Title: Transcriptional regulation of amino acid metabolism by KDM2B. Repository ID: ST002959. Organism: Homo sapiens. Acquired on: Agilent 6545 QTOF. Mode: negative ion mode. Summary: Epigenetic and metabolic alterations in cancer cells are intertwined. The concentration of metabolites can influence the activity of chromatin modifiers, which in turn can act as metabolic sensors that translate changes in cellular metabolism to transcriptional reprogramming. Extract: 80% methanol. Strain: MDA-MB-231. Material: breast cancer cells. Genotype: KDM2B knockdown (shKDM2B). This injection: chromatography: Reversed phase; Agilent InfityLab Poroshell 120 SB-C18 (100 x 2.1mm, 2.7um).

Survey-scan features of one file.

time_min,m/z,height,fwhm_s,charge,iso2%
1.61,532.4444,3.9e4,12,-,-
1.63,653.1416,2.8e5,3,-,-
1.63,813.0735,2.6e5,7,-,-
1.63,360.0483,2.5e5,4,-,-
1.63,733.1196,2.3e5,3,-,-
1.63,111.0186,1.3e5,9,-,-
1.63,835.0575,1.2e5,3,-,-
1.64,484.0190,3.1e5,6,1,-
1.64,667.1327,3.0e5,4,1,-
1.64,964.2093,2.6e5,3,1,-
1.64,931.2359,2.2e5,3,2,-
1.64,320.0549,2.1e5,5,-,-
1.64,305.0876,1.8e5,6,-,-
1.64,866.6584,1.3e5,4,2,-
1.64,392.0347,1.2e5,3,-,-
1.64,651.1159,1.2e5,3,-,-
1.64,228.0985,1.0e5,5,-,-
1.64,432.4879,1.0e5,8,-,-
1.64,321.0626,9.8e4,4,-,-
1.64,749.1005,8.0e4,8,-,-
1.64,677.1402,7.9e4,3,-,-
1.64,160.0062,6.6e4,3,-,-
1.64,276.0655,6.1e4,5,-,-
1.65,920.7457,2.9e5,3,-,-
1.65,629.1558,2.4e5,3,-,-
1.65,1084.7769,2.1e5,3,2,-
1.65,952.2355,1.4e5,3,-,-
1.65,254.0778,1.1e5,6,-,-
1.65,538.1466,1.0e5,3,-,-
1.65,586.0298,9.0e4,6,2,-
1.65,210.0879,6.5e4,5,-,-
1.65,279.1275,4.2e4,6,-,-
1.66,1098.2533,1.8e5,3,2,-
1.66,249.0551,1.7e5,4,-,-
1.66,370.0556,1.4e5,5,-,-
1.66,274.1050,1.1e5,4,-,-
1.66,1109.2485,8.7e4,3,-,-
1.66,999.1988,7.7e4,3,-,-
1.66,595.1507,7.1e4,6,-,-
1.66,193.0345,5.5e4,12,-,-
1.66,156.0290,4.1e4,5,-,-
1.68,130.0497,2.9e5,4,-,-
1.68,708.1092,1.6e5,5,-,-
1.68,744.1284,1.2e5,3,-,-
1.68,692.1124,1.0e5,4,-,-
1.68,726.1185,8.8e4,3,-,-
1.68,406.0387,6.6e4,3,-,-
1.68,369.0715,5.3e4,6,-,-
1.69,336.0507,2.3e5,7,-,-
1.69,418.0902,1.7e5,4,-,-
1.69,419.4447,1.6e5,4,-,-
1.69,506.1555,1.3e5,3,-,-
1.69,662.6036,1.3e5,4,-,-
1.69,752.1332,1.2e5,4,1,-
1.69,204.0325,1.1e5,6,-,-
1.69,212.9785,7.6e4,5,-,-
1.69,555.1085,7.6e4,3,-,-
1.69,221.0470,5.9e4,7,-,-
1.70,730.0914,3.2e5,4,1,-
1.70,248.0233,2.8e5,6,-,-
1.70,760.0801,1.8e5,4,1,-
1.70,172.0290,1.6e5,5,-,-
1.70,584.0460,1.6e5,4,-,-
1.70,576.0304,1.5e5,3,-,-
1.70,503.1075,1.4e5,3,-,-
1.70,363.0981,1.2e5,3,-,-
1.70,99.0072,9.9e4,8,-,-
1.70,814.0775,7.2e4,6,-,-
1.70,837.1507,6.4e4,3,-,-
1.70,427.0259,5.6e4,4,-,-
1.71,278.1248,3.0e5,8,-,-
1.71,189.0204,2.9e5,7,-,-
1.71,124.9997,2.7e5,5,-,-
1.71,159.0460,2.6e5,3,-,-
1.71,377.1134,2.3e5,5,-,-
1.71,231.9672,1.8e5,3,-,-
1.71,440.0723,1.3e5,4,-,-
1.71,648.9322,1.2e5,6,-,-
1.71,164.0376,1.0e5,4,-,-
1.71,314.1007,9.7e4,8,-,-
1.71,126.9967,9.6e4,5,-,-
1.71,365.0387,9.0e4,3,-,-
1.71,286.0542,8.4e4,3,-,-
1.71,410.1240,7.0e4,3,-,-
1.71,782.0621,6.8e4,3,-,-
1.71,232.9749,4.9e4,3,-,-
1.71,639.9388,4.8e4,3,-,-
1.71,445.9733,4.1e4,3,-,-
1.72,269.0253,2.8e5,4,-,-
1.72,114.0231,1.7e5,3,-,-
1.72,190.0394,1.3e5,5,-,-
1.72,448.0176,1.1e5,3,-,-
1.72,313.0514,1.1e5,3,-,-
1.72,443.9763,7.0e4,3,-,-
1.72,628.0573,5.1e4,8,-,-
1.72,124.0061,4.0e4,9,-,-
1.72,424.9775,3.3e4,9,-,-
1.73,213.8884,1.8e5,4,-,-
1.73,244.0509,8.2e4,3,-,-
1.73,178.9195,8.2e4,3,-,-
1.73,233.9462,7.1e4,5,-,-
1.73,443.0206,6.1e4,15,-,-
1.73,474.1047,4.9e4,4,-,-
1.73,285.0632,4.2e4,6,-,-
1.73,670.9131,3.9e4,4,-,-
1.73,549.9525,3.8e4,9,-,-
1.73,876.1108,3.5e4,3,-,-
1.73,608.0798,3.2e4,5,-,-
1.75,520.0862,2.6e5,4,1,-
1.75,256.0939,2.3e5,4,-,-
1.75,224.9989,1.3e5,3,-,-
1.75,542.0673,1.3e5,3,-,-
1.75,498.1036,1.2e5,4,-,-
1.75,325.0151,1.2e5,4,-,-
1.75,854.1300,7.1e4,4,-,-
1.75,413.0809,5.8e4,4,-,-
1.75,361.0396,5.5e4,3,-,-
1.75,279.0345,5.1e4,3,-,-
1.75,137.0232,5.0e4,13,-,-
1.75,625.9473,3.8e4,9,-,-
1.76,359.0489,1.9e5,4,-,-
1.76,328.9195,9.0e4,5,-,-
1.76,306.9366,8.4e4,5,-,-
1.76,199.0715,7.5e4,4,-,-
1.76,286.9343,5.5e4,4,-,-
1.76,884.0683,4.7e4,4,-,-
1.77,289.0371,2.4e5,3,-,-
1.77,216.0190,2.2e5,5,-,-
1.77,368.9629,1.1e5,4,-,-
1.77,381.0300,8.3e4,3,-,-
1.77,228.0637,5.2e4,11,-,-
1.77,235.0081,5.2e4,3,-,-
1.77,264.9525,4.5e4,5,-,-
1.77,330.9161,4.4e4,5,-,-
1.77,503.0060,3.8e4,3,-,-
1.78,289.9364,1.9e5,5,-,-
1.78,275.0219,1.7e5,4,-,-
1.78,203.0485,1.5e5,4,-,-
1.78,293.0329,1.5e5,3,-,-
1.78,261.0229,1.4e5,5,1,35
1.78,332.9609,1.1e5,5,-,-
1.78,448.9925,1.1e5,4,-,-
1.78,279.9080,1.0e5,6,-,-
1.78,408.0115,1.0e5,5,-,-
1.78,113.9875,9.4e4,10,-,-
1.78,291.0530,8.6e4,5,-,-
1.78,290.9451,6.8e4,6,-,-
1.78,619.0368,5.6e4,3,-,-
1.78,719.9993,5.3e4,4,-,-
1.78,390.9449,5.0e4,5,-,-
1.78,351.8615,4.8e4,4,-,-
1.78,275.9978,4.6e4,5,-,-
1.78,315.8846,4.5e4,5,-,-
1.78,524.9874,4.4e4,4,-,-
1.78,296.9628,4.4e4,4,-,-
1.78,277.0375,4.2e4,4,-,-
1.78,750.9265,3.8e4,4,-,-
1.78,435.9589,3.8e4,4,-,-
1.78,374.9605,3.7e4,4,-,-
1.78,305.0306,3.3e4,4,-,-
1.78,185.0561,3.3e4,4,-,-
1.79,272.9572,1.4e5,6,-,-
1.79,225.0612,9.7e4,9,-,-
1.79,308.9342,5.3e4,5,-,-
1.79,348.9763,5.2e4,5,-,-
1.79,401.4161,4.1e4,5,-,-
1.79,232.9441,3.4e4,8,-,-
1.80,198.9171,7.4e4,12,-,-
1.80,98.9476,7.3e4,4,-,-
1.80,166.0135,5.0e4,6,-,-
1.80,353.8583,4.2e4,4,-,-
1.80,150.8855,4.2e4,10,-,-
1.80,234.8941,3.6e4,9,-,-
1.82,243.0624,1.5e5,5,-,-
1.82,434.1346,1.1e5,4,-,-
1.82,507.1397,9.2e4,4,-,-
1.82,152.8824,5.1e4,9,-,-
1.82,295.0701,4.9e4,6,-,-
1.82,238.9312,3.4e4,8,-,-
1.83,142.9950,3.1e5,11,-,-
1.83,164.9560,2.8e5,10,-,-
1.83,289.0676,2.3e5,4,-,-
1.83,302.0993,2.2e5,4,-,-
1.83,594.8782,5.5e4,13,-,-
1.83,660.1560,3.5e4,4,-,-
1.84,160.8407,2.2e5,13,-,-
1.84,132.9450,1.8e5,10,-,-
1.84,150.0548,1.8e5,4,-,-
1.84,206.0396,1.2e5,3,-,-
1.84,225.8970,7.4e4,7,-,-
1.84,231.9312,7.2e4,8,-,-
1.84,292.9317,7.0e4,3,-,-
1.84,605.9124,5.5e4,9,-,-
1.84,328.9083,4.9e4,3,-,-
1.84,170.8697,4.8e4,7,-,-
1.84,294.9282,4.4e4,4,-,-
1.84,236.0536,4.2e4,3,-,-
1.85,213.8885,2.1e5,6,-,-
1.85,526.0890,1.6e5,5,1,39
1.85,215.8859,1.3e5,6,-,-
